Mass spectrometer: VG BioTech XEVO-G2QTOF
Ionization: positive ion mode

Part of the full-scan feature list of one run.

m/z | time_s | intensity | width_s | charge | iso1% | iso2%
137.962 | 628 | 3.4e2 | 1 | - | - | -
575.502 | 628 | 5.5e2 | 3 | - | - | -
182.961 | 628 | 6.4e2 | 2 | - | - | -
137.967 | 628 | 4.3e2 | 1 | - | - | -
178.992 | 628 | 4.1e2 | 2 | - | - | -
89.504 | 628 | 3.4e2 | 1 | - | - | -
109.522 | 629 | 3.6e2 | 3 | - | - | -
154.969 | 629 | 3.6e2 | 2 | - | - | -
158.963 | 629 | 5.8e2 | 5 | - | - | -
286.912 | 629 | 4.4e2 | 2 | - | - | -
256.918 | 629 | 4.1e2 | 3 | - | - | -
243.883 | 629 | 3.3e2 | 2 | - | - | -
142.991 | 630 | 4.2e2 | 4 | - | - | -
171.151 | 630 | 3.7e2 | 2 | - | - | -
132.531 | 630 | 3.8e2 | 1 | - | - | -
115.965 | 631 | 3.8e2 | 1 | - | - | -
243.885 | 631 | 3.7e2 | 1 | - | - | -
201.978 | 631 | 3.2e2 | 3 | - | - | -
575.507 | 631 | 6.2e2 | 3 | - | - | -
256.920 | 631 | 4.6e2 | 1 | - | - | -
144.985 | 631 | 4.2e2 | 3 | - | - | -
286.914 | 631 | 3.2e2 | 1 | - | - | -
160.984 | 631 | 4.8e2 | 1 | - | - | -
141.960 | 631 | 3.8e2 | 3 | - | - | -
178.992 | 631 | 3.7e2 | 3 | - | - | -
91.497 | 632 | 3.5e2 | 2 | - | - | -
90.499 | 632 | 6.6e2 | 1 | - | - | -
91.009 | 632 | 3.2e2 | 1 | - | - | -
186.959 | 632 | 4.5e2 | 1 | - | - | -
115.965 | 632 | 3.5e2 | 1 | - | - | -
256.916 | 632 | 4.4e2 | 1 | - | - | -
285.915 | 632 | 3.2e2 | 1 | - | - | -
160.984 | 632 | 4.0e2 | 0 | - | - | -
132.534 | 632 | 3.8e2 | 2 | - | - | -
286.908 | 633 | 4.8e2 | 1 | - | - | -
89.508 | 633 | 5.7e2 | 3 | - | - | -
256.921 | 633 | 3.6e2 | 1 | - | - | -
613.408 | 634 | 3.6e2 | 1 | - | - | -
109.522 | 634 | 3.5e2 | 1 | - | - | -
171.150 | 634 | 3.3e2 | 1 | - | - | -
182.986 | 634 | 4.6e2 | 2 | - | - | -
432.213 | 634 | 4.6e2 | 2 | - | - | -
143.961 | 634 | 4.5e2 | 1 | - | - | -
160.983 | 634 | 3.8e2 | 1 | - | - | -
286.908 | 634 | 4.9e2 | 1 | - | - | -
109.524 | 634 | 3.5e2 | 2 | - | - | -
195.995 | 635 | 5.0e2 | 4 | - | - | -
91.006 | 635 | 3.7e2 | 1 | - | - | -
142.991 | 635 | 5.1e2 | 5 | - | - | -
131.535 | 635 | 7.3e2 | 3 | - | - | -
143.961 | 635 | 6.1e2 | 2 | - | - | -
132.533 | 635 | 4.4e2 | 1 | - | - | -
243.887 | 635 | 3.7e2 | 2 | - | - | -
114.018 | 636 | 4.2e2 | 1 | - | - | -
160.985 | 636 | 3.9e2 | 2 | - | - | -
171.148 | 636 | 3.6e2 | 1 | - | - | -
243.885 | 636 | 3.5e2 | 1 | - | - | -
141.960 | 636 | 3.2e2 | 1 | - | - | -
144.986 | 636 | 3.5e2 | 1 | - | - | -
224.994 | 637 | 3.4e2 | 1 | - | - | -
142.993 | 637 | 3.5e2 | 1 | - | - | -
132.531 | 637 | 3.4e2 | 1 | - | - | -
185.989 | 637 | 4.1e2 | 0 | - | - | -
178.992 | 637 | 4.1e2 | 4 | - | - | -
182.984 | 637 | 3.6e2 | 1 | - | - | -
145.955 | 637 | 3.3e2 | 3 | - | - | -
575.506 | 638 | 6.0e2 | 2 | - | - | -
256.916 | 638 | 5.1e2 | 1 | - | - | -
91.011 | 638 | 3.4e2 | 0 | - | - | -
174.957 | 639 | 4.3e2 | 2 | - | - | -
282.910 | 639 | 3.3e2 | 1 | - | - | -
158.988 | 639 | 3.4e2 | 1 | - | - | -
115.966 | 639 | 4.2e2 | 1 | - | - | -
228.234 | 639 | 3.2e2 | 1 | - | - | -
243.887 | 639 | 4.5e2 | 2 | - | - | -
228.231 | 639 | 3.4e2 | 1 | - | - | -
158.962 | 640 | 5.3e2 | 1 | - | - | -
178.991 | 640 | 3.2e2 | 4 | - | - | -
201.978 | 640 | 3.5e2 | 2 | - | - | -
286.908 | 640 | 6.9e2 | 2 | - | - | -
141.958 | 640 | 3.9e2 | 0 | - | - | -
109.524 | 640 | 3.8e2 | 2 | - | - | -
144.984 | 640 | 3.9e2 | 5 | - | - | -
256.919 | 640 | 4.9e2 | 1 | - | - | -
156.992 | 640 | 4.8e2 | 2 | - | - | -
126.972 | 640 | 3.7e2 | 1 | - | - | -
186.959 | 641 | 3.5e2 | 3 | - | - | -
100.511 | 641 | 3.3e2 | 2 | - | - | -
143.959 | 641 | 6.3e2 | 1 | - | - | -
99.513 | 641 | 6.2e2 | 1 | - | - | -
90.496 | 641 | 3.8e2 | 1 | - | - | -
575.501 | 641 | 5.6e2 | 2 | - | - | -
160.984 | 641 | 4.2e2 | 1 | - | - | -
149.989 | 641 | 3.3e2 | 1 | - | - | -
286.910 | 642 | 4.3e2 | 2 | - | - | -
171.151 | 642 | 4.6e2 | 8 | - | - | -
89.507 | 642 | 5.3e2 | 1 | - | - | -
195.994 | 642 | 5.2e2 | 2 | - | - | -
160.983 | 642 | 4.1e2 | 0 | - | - | -
141.000 | 643 | 3.3e2 | 1 | - | - | -
